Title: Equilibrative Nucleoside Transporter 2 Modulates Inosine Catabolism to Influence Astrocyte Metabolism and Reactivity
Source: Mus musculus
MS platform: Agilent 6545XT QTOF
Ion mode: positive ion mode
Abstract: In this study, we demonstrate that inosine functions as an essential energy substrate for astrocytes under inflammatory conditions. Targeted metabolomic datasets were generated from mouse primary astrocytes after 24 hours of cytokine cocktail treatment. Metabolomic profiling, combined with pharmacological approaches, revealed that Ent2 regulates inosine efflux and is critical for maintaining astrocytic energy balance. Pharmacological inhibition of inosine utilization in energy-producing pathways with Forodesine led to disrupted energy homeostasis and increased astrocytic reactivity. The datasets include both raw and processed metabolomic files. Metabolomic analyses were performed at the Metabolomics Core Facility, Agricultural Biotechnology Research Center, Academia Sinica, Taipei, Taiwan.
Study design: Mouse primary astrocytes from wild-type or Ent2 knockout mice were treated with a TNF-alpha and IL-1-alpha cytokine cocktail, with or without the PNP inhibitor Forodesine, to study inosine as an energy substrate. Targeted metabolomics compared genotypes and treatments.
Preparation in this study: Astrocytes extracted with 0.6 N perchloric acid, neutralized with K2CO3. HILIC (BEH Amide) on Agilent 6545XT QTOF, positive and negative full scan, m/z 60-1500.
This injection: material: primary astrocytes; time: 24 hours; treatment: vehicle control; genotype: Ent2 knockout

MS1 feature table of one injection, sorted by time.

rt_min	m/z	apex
4.28	276.000	6.8e2
4.29	124.087	5.9e2
4.29	111.055	3.4e2
4.29	204.225	3.7e2
4.30	95.060	9.6e2
4.30	138.066	3.3e2
4.30	213.207	3.3e2
4.30	300.811	3.0e2
4.31	82.065	1.2e3
4.31	298.813	9.3e2
4.31	370.752	3.8e2
4.31	86.060	3.3e2
4.31	322.106	3.2e2
4.32	222.111	3.2e2
4.32	438.722	2.9e2
4.32	108.080	2.7e2
4.33	110.096	1.6e3
4.33	420.750	6.7e2
4.33	75.091	3.9e2
4.34	436.724	6.5e2
4.34	253.201	2.5e2
4.34	405.208	1.0e3
4.34	588.188	7.5e2
4.35	356.777	2.7e2
4.36	130.050	4.1e2
4.37	354.778	8.0e2
4.39	314.786	4.6e2
4.39	202.179	3.5e2
4.39	82.052	5.0e2
4.40	381.078	1.3e3
4.43	165.054	3.8e2
4.43	365.104	3.7e2
4.43	90.110	2.9e2
4.44	143.154	7.9e2
4.44	95.086	3.5e2
4.45	290.134	4.8e2
4.45	499.007	4.7e2
4.46	225.206	5.4e2
4.46	348.067	5.0e2
4.46	483.036	4.2e2
4.46	219.024	4.1e2
4.47	260.069	1.6e3
4.47	392.057	3.0e2
4.47	465.047	2.4e2
4.48	262.128	1.4e3
4.48	496.994	1.0e3
4.48	292.041	8.5e2
4.48	215.138	6.7e2
4.48	437.301	3.3e2
4.48	184.180	2.7e2
4.48	481.021	1.2e3
4.48	518.976	5.9e2
4.48	534.950	4.7e2
4.49	358.052	4.3e2
4.50	429.239	3.3e2
4.50	503.003	2.3e2
4.51	452.943	5.9e2
4.51	200.094	5.0e2
4.51	131.034	3.2e2
4.52	241.129	1.2e3
4.52	468.918	1.0e3
4.52	207.997	9.4e2
4.52	296.115	9.2e2
4.52	414.987	6.2e2
4.52	112.099	6.0e2
4.52	57.034	5.0e2
4.52	113.023	3.5e2
4.52	247.952	3.1e2
4.53	430.962	1.2e3
4.53	446.936	8.6e2
4.53	229.979	7.4e2
4.53	263.925	5.4e2
4.53	637.951	4.7e2
4.53	484.891	3.6e2
4.53	192.024	3.6e2
4.53	77.038	3.5e2
4.53	432.960	2.6e2
4.54	121.101	3.0e2
4.55	100.076	2.9e2
4.56	129.102	1.6e3
4.57	298.813	6.4e2
4.57	144.927	6.1e2
4.57	109.076	3.0e2
4.58	162.899	4.0e2
4.58	282.838	3.7e2
4.58	165.054	3.7e2
4.60	79.054	3.1e2
4.61	249.910	4.4e2
4.61	233.937	3.2e2
4.62	215.964	8.0e2
4.62	402.930	7.3e2
4.62	88.039	6.6e2
4.62	386.956	4.6e2
4.63	347.084	1.1e3
4.63	209.956	1.0e3
4.63	418.904	5.4e2
4.63	440.886	5.1e2
4.63	82.914	4.9e2
4.63	277.139	4.6e2
4.63	424.913	4.1e2
4.63	193.982	3.3e2
4.63	74.024	8.0e2
4.64	55.054	6.1e2
4.64	100.076	4.5e2
4.65	348.069	3.6e2
4.66	153.138	5.8e2
4.67	213.207	3.8e2
4.67	384.114	3.2e2
4.68	245.113	1.0e3
4.68	181.109	1.5e3
4.68	162.076	6.5e2
4.68	198.086	5.7e2
4.68	55.018	4.5e2
4.68	77.038	4.4e2
4.68	303.024	3.9e2
4.68	108.080	3.5e2
4.69	210.086	9.9e2
4.69	99.044	4.0e2
4.69	122.071	3.9e2
4.69	93.044	3.6e2
4.70	167.107	3.1e2
4.70	159.149	2.9e2
4.70	109.064	2.9e2
4.73	165.054	3.4e2
4.73	113.060	2.9e2
4.73	109.076	3.5e2
4.73	285.119	2.9e2
4.75	156.101	1.6e3
4.75	178.873	9.1e2
4.75	404.776	3.7e2
4.78	249.108	9.3e2
4.78	120.065	9.1e2
4.78	75.091	5.1e2
4.78	210.196	5.0e2
4.78	109.064	3.5e2
4.79	130.050	5.4e2
4.79	78.984	4.1e2
4.80	179.048	5.1e2
4.80	231.096	3.5e2
4.80	56.049	3.0e2
4.81	308.090	1.6e3
4.81	463.958	8.7e2
4.81	330.072	8.3e2
4.81	447.984	7.9e2
4.81	485.939	5.2e2
4.82	172.181	8.3e2
4.83	100.112	6.5e2
4.83	125.071	3.8e2
4.83	109.100	2.8e2
4.84	165.054	3.8e2
4.85	196.856	3.6e2
4.86	130.141	1.4e3
4.87	354.779	5.5e2
4.87	463.316	3.0e2
4.88	232.139	4.6e2
4.88	420.750	4.3e2
4.88	91.054	3.6e2
4.88	152.070	2.7e2
4.90	202.179	4.7e2
4.91	436.724	4.0e2
4.91	139.050	2.7e2
4.91	115.076	2.4e2
4.92	338.805	5.6e2
4.93	471.102	1.1e3
4.93	144.927	9.4e2
4.93	298.813	7.4e2
4.93	560.077	5.2e2
4.93	103.955	6.5e2
4.95	162.899	5.5e2
4.95	79.054	4.2e2
4.95	314.786	3.2e2
4.97	98.975	1.4e3
4.97	128.126	6.7e2
4.98	282.838	6.1e2
4.98	246.181	4.5e2
4.99	423.980	6.1e2
4.99	445.963	3.9e2
5.00	426.047	1.3e3
5.00	468.093	1.1e3
5.00	386.025	1.0e3
5.00	370.051	6.9e2
5.00	408.006	6.3e2
5.00	119.035	5.5e2
5.00	200.094	4.2e2
5.00	213.207	3.8e2
5.00	137.097	3.1e2
5.01	101.060	4.0e2
5.02	125.107	1.2e3
5.02	96.080	1.1e3
5.02	515.154	4.3e2
5.02	404.776	4.0e2
5.02	100.075	3.4e2
5.03	58.065	1.2e3
5.03	338.064	3.5e2
5.03	165.054	3.0e2
5.04	261.174	5.8e2
5.04	186.196	4.2e2
5.05	99.099	7.6e2
5.05	138.066	6.1e2
5.06	122.081	3.9e2
5.06	130.159	3.7e2
5.06	152.070	3.1e2
5.07	630.069	1.5e3
5.07	683.998	1.1e3
5.07	705.979	5.3e2
5.07	429.239	4.0e2
5.07	169.085	4.0e2
5.08	668.023	1.1e3
5.08	455.089	3.6e2
5.08	139.075	3.5e2
5.08	186.075	8.0e2
5.08	115.075	4.7e2
5.08	104.071	3.9e2
5.08	95.060	3.8e2
5.08	79.054	3.5e2
5.08	399.346	3.3e2
5.09	466.131	5.8e2
5.09	78.984	4.8e2
5.09	144.065	4.2e2
5.09	402.096	3.4e2
5.09	129.102	3.2e2
5.10	375.097	9.6e2
5.10	196.868	7.0e2
5.10	446.134	4.0e2
5.10	437.302	3.6e2
5.11	212.841	7.4e2
5.11	333.194	6.2e2
5.11	109.064	4.0e2
5.11	127.075	3.9e2
5.11	320.217	3.7e2
5.11	345.130	3.1e2
5.12	123.055	1.1e3
5.12	702.069	9.5e2
5.12	322.259	7.9e2
5.12	686.095	7.1e2
5.12	90.110	4.8e2
5.13	119.087	2.5e2
5.15	178.873	7.7e2
5.15	75.092	4.4e2
5.15	94.930	3.5e2
5.16	354.778	4.4e2
5.17	116.106	5.7e2
5.17	298.812	4.9e2
5.17	162.899	4.4e2
5.17	157.169	3.0e2
5.17	420.750	2.9e2
5.18	82.997	3.3e2
5.18	338.805	4.8e2
5.18	213.207	3.6e2
5.19	282.838	4.2e2
5.21	97.028	1.1e3
5.21	86.060	6.9e2
5.22	549.051	5.6e2
5.22	81.913	5.0e2
5.23	700.147	1.4e3
5.23	490.224	7.9e2
5.23	184.073	7.6e2
5.23	399.346	2.8e2
5.23	148.060	2.7e2
5.23	98.000	6.9e2
5.23	87.055	6.1e2
5.23	180.087	5.7e2
5.23	269.944	4.2e2
5.23	253.970	4.0e2
5.23	91.054	3.6e2
5.23	174.896	3.2e2
5.24	634.112	1.6e3
5.24	194.032	1.2e3
5.24	234.024	1.1e3
5.24	672.068	9.1e2
5.24	656.094	6.9e2
5.24	694.049	5.6e2
5.24	251.997	3.7e2
5.25	564.081	1.1e3
5.25	548.107	6.1e2
5.25	304.161	4.7e2
5.25	465.228	4.4e2
5.25	463.317	4.3e2
5.27	196.876	6.4e2
5.27	212.851	6.0e2
5.28	94.930	3.4e2
5.28	176.875	1.5e3
5.28	156.149	5.6e2
5.28	79.054	3.8e2
5.28	178.873	3.5e2
5.28	103.955	3.4e2
5.28	165.054	3.2e2
5.29	144.927	5.1e2
5.29	113.060	4.1e2
5.29	90.110	3.8e2
5.30	147.169	6.7e2
5.30	345.130	3.7e2
5.31	447.066	1.5e3
5.31	142.142	7.9e2
5.31	605.015	5.9e2
5.32	362.014	6.8e2
5.32	346.040	6.1e2
5.32	264.089	4.7e2
5.32	102.055	4.6e2
5.33	97.028	1.7e3
5.33	446.134	4.5e2
5.33	349.054	1.4e3
5.33	408.991	1.3e3
5.33	424.964	1.2e3
5.33	697.098	5.9e2
5.33	446.947	5.5e2
5.33	430.972	4.2e2
5.33	393.017	3.6e2
5.33	437.302	3.1e2
5.34	122.081	5.3e2
5.34	167.107	4.4e2
5.35	70.065	1.0e3
5.35	201.102	4.6e2
5.36	139.050	2.9e2
5.37	59.060	4.6e2
5.37	109.076	3.8e2
5.38	304.161	4.5e2
5.38	124.076	3.0e2
5.38	196.877	7.0e2
5.38	212.851	5.5e2
5.38	222.112	4.9e2
5.38	116.070	3.7e2
5.38	111.044	3.0e2
5.39	258.110	1.2e3
5.39	99.044	5.3e2
5.39	109.101	4.1e2
5.39	109.064	3.8e2
5.40	294.853	7.8e2
5.40	142.947	4.8e2
5.40	310.828	4.0e2
5.40	250.986	3.0e2
5.41	103.955	4.3e2
5.41	165.054	2.9e2
5.42	174.896	1.6e3
5.42	158.921	7.1e2
5.43	356.075	6.8e2
5.43	280.963	4.4e2
5.43	252.053	3.7e2
5.44	98.984	1.6e3
5.44	120.966	3.7e2
5.45	416.859	4.4e2
5.45	454.814	3.2e2
5.45	256.899	3.2e2
5.46	400.899	4.2e2
5.47	450.017	1.4e3
5.47	348.070	1.1e3
5.47	512.038	4.6e2
5.48	590.240	1.2e3
5.48	223.977	8.6e2
5.49	324.058	5.1e2
5.52	165.054	3.6e2
5.52	139.075	2.6e2
5.53	299.940	3.4e2
5.53	276.155	3.8e2
5.55	164.008	1.5e3
5.55	305.027	1.3e3
5.55	321.000	7.9e2
5.55	120.966	6.3e2
5.55	277.103	4.3e2
5.55	462.019	3.8e2
5.56	258.110	1.7e3
5.56	424.064	6.8e2
5.56	532.185	5.8e2
5.56	103.955	4.3e2
5.56	565.081	3.5e2
5.57	84.045	9.4e2
5.57	211.038	8.5e2
5.57	130.049	6.6e2
5.57	322.070	5.5e2
5.57	81.070	5.0e2
5.57	131.045	4.0e2
5.57	124.999	3.7e2
5.57	121.064	2.8e2
5.58	342.981	4.6e2
5.58	182.081	4.2e2
5.58	201.963	1.2e3
5.58	123.055	4.7e2
5.58	251.982	3.6e2
5.59	217.938	8.0e2
5.59	99.044	5.3e2
5.60	152.057	4.5e2
5.61	95.086	6.4e2
5.61	185.990	4.4e2
5.62	201.102	6.0e2
5.62	124.076	3.6e2
5.63	93.070	6.8e2
5.63	137.096	4.2e2
5.63	142.947	3.6e2
5.63	109.101	5.3e2
5.63	138.066	5.2e2
5.63	86.060	4.4e2
5.63	104.071	4.1e2
5.63	125.071	3.5e2
5.64	399.346	5.1e2
5.64	169.085	4.7e2
5.64	101.060	4.5e2
5.64	153.091	3.1e2
5.65	766.121	7.4e2
5.65	750.148	5.9e2
5.65	121.101	5.8e2
